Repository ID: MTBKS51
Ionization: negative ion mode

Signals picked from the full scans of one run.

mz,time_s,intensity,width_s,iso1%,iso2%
137.007,19,4.5e1,19,-,-
137.009,23,4.5e1,4,-,-
137.007,26,5.2e1,21,-,-
402.909,43,1.2e2,4,-,-
518.889,43,5.5e1,2,-,-
388.929,43,4.6e1,4,-,-
272.953,43,3.1e2,4,-,-
288.933,43,2.5e2,3,-,-
114.986,43,2.1e2,5,-,-
174.952,43,1.5e2,5,-,-
274.954,43,1.2e2,3,-,-
516.886,43,1.0e2,3,-,-
273.955,43,1.0e2,4,-,-
500.910,43,9.1e1,3,-,-
160.974,43,6.4e1,5,-,-
290.933,43,4.7e1,3,-,-
404.910,43,4.6e1,3,-,-
272.955,44,2.7e2,5,-,-
130.974,44,5.0e1,3,-,-
116.984,44,4.1e1,4,-,-
115.987,44,3.8e1,4,-,-
158.975,45,3.3e2,5,-,-
326.895,46,2.9e2,2,-,-
410.857,46,2.2e2,2,-,-
215.041,46,1.5e2,3,-,-
382.962,46,1.4e2,3,-,-
466.920,46,9.1e1,2,-,-
190.926,46,7.5e1,3,-,-
802.635,47,6.0e2,3,-,-
550.752,47,5.2e2,3,-,-
968.554,47,4.7e2,3,-,-
970.559,47,4.4e2,2,-,-
1054.518,47,4.0e2,3,-,-
1222.443,47,3.9e2,2,-,-
1138.481,47,3.8e2,2,-,-
1052.519,47,3.7e2,3,-,-
1306.401,47,3.5e2,3,45,-
1136.473,47,3.2e2,3,51,-
1220.434,47,2.8e2,3,-,-
1390.360,47,2.8e2,3,-,-
1474.327,47,2.5e2,3,-,-
112.984,47,2.4e2,4,-,-
1304.402,47,2.2e2,3,61,-
1388.362,47,2.0e2,3,-,-
1056.526,47,1.9e2,3,-,-
1642.229,47,1.8e2,3,-,-
888.597,47,1.7e2,2,-,-
280.905,47,1.7e2,4,-,-
1476.329,47,1.7e2,3,-,-
364.865,47,1.5e2,3,-,-
532.783,47,1.4e2,4,-,-
616.744,47,1.3e2,3,-,-
1432.335,47,1.3e2,3,-,-
784.665,47,1.3e2,3,-,-
1559.292,47,1.3e2,3,-,-
448.823,47,1.2e2,4,-,-
700.704,47,1.2e2,3,-,-
1556.290,47,1.1e2,2,-,-
552.752,47,1.1e2,3,-,-
1347.380,47,1.1e2,2,-,-
952.580,47,1.1e2,3,-,-
1036.545,47,9.3e1,3,-,-
196.945,47,8.4e1,3,-,-
1204.485,47,7.2e1,3,-,-
1297.415,47,7.0e1,2,-,-
786.662,47,6.9e1,3,-,-
1213.451,47,6.4e1,2,-,-
1011.523,47,6.1e1,3,-,-
534.778,47,6.0e1,3,-,-
1129.489,47,5.1e1,3,-,-
450.813,47,4.8e1,2,-,-
296.874,47,1.6e3,4,-,-
380.834,47,1.3e3,3,-,-
548.754,47,1.2e3,3,-,-
464.794,47,1.0e3,3,-,-
632.714,47,9.5e2,3,10,53
800.635,47,8.1e2,3,-,-
716.674,47,8.0e2,3,-,-
884.596,47,6.3e2,3,-,-
718.675,47,5.0e2,3,-,-
382.835,47,4.7e2,3,-,-
886.598,47,4.7e2,3,-,-
466.795,47,4.5e2,3,-,-
298.877,47,4.1e2,4,-,-
1392.366,47,1.9e2,2,-,-
720.677,47,1.6e2,3,-,-
636.712,47,1.2e2,3,-,-
214.916,47,1.1e2,3,-,-
1120.515,47,8.5e1,3,-,-
887.588,47,6.6e1,2,-,-
1372.416,47,6.2e1,3,-,-
212.917,48,5.8e2,4,-,-
130.957,48,2.9e2,4,-,-
129.962,48,1.0e2,3,-,-
1183.429,48,6.3e1,2,-,-
1540.342,48,6.0e1,3,-,-
1289.461,48,4.4e1,3,-,-
1046.519,48,4.1e1,3,-,-
1498.378,48,3.6e1,4,-,-
128.954,48,2.8e3,3,-,-
640.675,48,2.1e2,3,-,-
760.820,48,2.0e2,3,-,-
472.752,48,1.7e2,2,-,-
341.022,49,2.2e2,2,-,-
131.080,49,2.2e2,5,-,-
508.945,49,2.1e2,3,-,-
104.031,49,8.4e2,2,-,-
173.100,49,6.7e2,3,-,-
154.060,49,5.7e1,4,-,-
131.043,50,6.5e2,2,-,-
132.027,50,1.4e3,2,-,-
127.048,50,1.8e2,3,-,-
109.038,50,5.9e1,2,-,-
333.053,51,4.0e2,4,-,-
232.889,51,2.7e2,2,-,-
377.082,51,7.9e1,3,-,-
355.084,51,7.1e1,3,-,-
245.039,51,3.7e2,3,-,-
368.818,51,1.7e2,2,-,-
102.054,51,1.5e2,2,-,-
165.036,52,7.4e1,4,-,-
353.085,53,1.3e2,4,-,-
107.992,54,6.4e1,4,-,-
602.986,55,1.2e2,6,-,-
135.025,55,5.0e1,4,-,-
738.922,55,4.6e1,4,-,-
316.736,55,2.7e2,4,-,-
700.960,55,6.5e1,4,-,-
565.037,56,7.5e2,11,17,7
318.734,56,1.3e2,3,-,-
126.904,56,1.0e2,5,-,-
607.051,56,3.6e1,5,-,-
606.065,56,1.6e2,5,-,-
262.057,56,3.9e1,4,-,-
917.109,57,2.5e2,3,-,-
574.996,57,2.1e2,3,-,-
162.937,57,1.8e2,3,-,-
606.057,57,1.6e2,4,-,-
1164.242,57,7.8e1,2,-,-
463.029,57,4.2e1,7,-,-
649.170,57,4.2e1,3,-,-
439.065,57,3.7e3,3,-,-
781.182,57,1.4e3,2,29,-
683.209,57,1.4e3,2,-,-
1161.245,57,8.8e2,2,-,-
440.080,57,5.8e2,2,-,-
819.134,57,5.2e2,3,-,-
379.077,57,3.9e2,3,-,-
1503.356,57,3.7e2,2,-,-
566.144,57,3.5e2,2,-,-
378.086,57,1.5e2,3,-,-
685.216,57,1.3e2,2,-,-
575.002,57,1.3e2,6,-,-
1505.370,57,1.3e2,2,-,-
442.060,57,5.9e1,4,-,-
424.017,58,9.2e2,2,-,-
423.025,58,8.5e2,3,-,-
601.120,58,4.9e2,3,-,-
342.106,58,4.1e2,3,-,-
209.061,58,3.4e2,2,-,-
765.130,58,3.2e2,2,-,-
179.053,58,3.1e2,3,-,-
441.076,58,2.5e2,3,-,-
503.154,58,2.1e2,3,-,-
736.121,58,1.6e2,3,-,-
522.969,58,1.2e2,3,-,-
492.985,58,8.9e1,4,-,-
358.024,58,8.0e1,2,-,-
161.044,58,6.0e1,4,-,-
559.939,58,5.8e1,4,-,-
113.025,58,5.5e1,3,-,-
549.041,58,4.7e1,5,-,-
557.941,58,2.4e2,3,-,-
540.045,58,1.6e2,3,-,-
491.984,58,9.6e1,6,-,-
477.022,58,9.3e1,4,-,-
643.168,58,8.7e1,3,42,-
945.105,58,6.7e1,2,-,-
323.020,58,6.0e1,6,-,-
175.022,59,1.7e2,7,-,-
643.154,59,7.8e1,4,-,-
577.979,59,4.8e1,6,-,-
318.736,59,3.5e1,2,-,-
142.996,59,7.0e1,9,-,-
337.069,60,1.3e2,4,-,-
602.998,60,6.8e1,6,-,-
612.949,60,4.5e1,4,-,-
133.012,61,1.5e2,9,-,-
115.001,61,1.4e2,13,-,-
566.041,62,9.5e1,6,-,-
142.994,64,5.5e1,4,-,-
175.021,72,1.2e2,7,-,-
142.998,72,4.8e1,6,-,-
424.016,76,6.1e2,3,15,8
423.024,76,5.4e2,3,-,-
358.024,76,1.3e2,3,-,-
883.000,76,9.3e1,3,-,-
297.111,77,4.1e1,3,-,-
337.073,81,1.1e2,5,20,-
137.006,81,5.1e1,18,-,-
